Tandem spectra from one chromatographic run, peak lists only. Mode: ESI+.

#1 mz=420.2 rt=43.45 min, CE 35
- High (>50%): 402.3 240.9
- Mid (10-50%): 357.2 403.1 222.9 374.8 331.9 384.1 401.6 346.3

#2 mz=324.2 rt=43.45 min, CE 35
- High (>50%): 268.1
- Low (<10%): 212.0 306.2

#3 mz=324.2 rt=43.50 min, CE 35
- High (>50%): 268.1
- Low (<10%): 212.0 306.1

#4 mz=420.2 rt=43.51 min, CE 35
- High (>50%): 402.3 240.8
- Mid (10-50%): 357.1 240.2 223.1 339.5 338.8 187.1 375.1 222.4

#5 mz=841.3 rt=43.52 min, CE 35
- High (>50%): 809.2
- Mid (10-50%): 647.3 679.3 684.3 652.1 626.3
- Low (<10%): 791.4 670.2 490.2 683.7

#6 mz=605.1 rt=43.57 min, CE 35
- High (>50%): 561.2
- Mid (10-50%): 587.4 586.7
- Low (<10%): 357.1 519.1 559.0 550.0 425.2 578.1 500.1

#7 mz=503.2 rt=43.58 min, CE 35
- High (>50%): 323.2
- Mid (10-50%): 485.2 311.1 341.0 357.3 459.4 175.0 161.0 489.0
- Low (<10%): 427.9

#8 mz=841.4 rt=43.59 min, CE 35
- High (>50%): 809.2
- Mid (10-50%): 679.3 647.2 684.2 626.2 652.4
- Low (<10%): 464.3 522.2 791.1 823.1

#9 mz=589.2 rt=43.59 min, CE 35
- High (>50%): 545.2
- Mid (10-50%): 571.1 341.2
- Low (<10%): 503.2 546.2 527.3 340.6 311.1

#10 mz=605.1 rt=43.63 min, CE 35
- High (>50%): 561.1
- Mid (10-50%): 587.2
- Low (<10%): 586.3 426.4 410.8 276.0 357.2 500.4 511.4 592.2

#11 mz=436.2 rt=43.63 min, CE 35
- High (>50%): 153.0 230.9 391.2 400.8 382.6 383.3 248.9
- Mid (10-50%): 365.2 418.0 135.0

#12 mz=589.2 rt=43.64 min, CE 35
- High (>50%): 545.2
- Mid (10-50%): 571.2
- Low (<10%): 341.2 503.3 546.4 527.3

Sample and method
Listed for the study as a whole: Daucus carota, Capsicum annuum, Malus pumila, Brassica oleracea var. italica
MS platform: LTQ-FT (Thermo Fisher Scientific)
Sample: organism: Daucus carota; isolate: KDRI2022_SE62_KP003; tissue: root
Data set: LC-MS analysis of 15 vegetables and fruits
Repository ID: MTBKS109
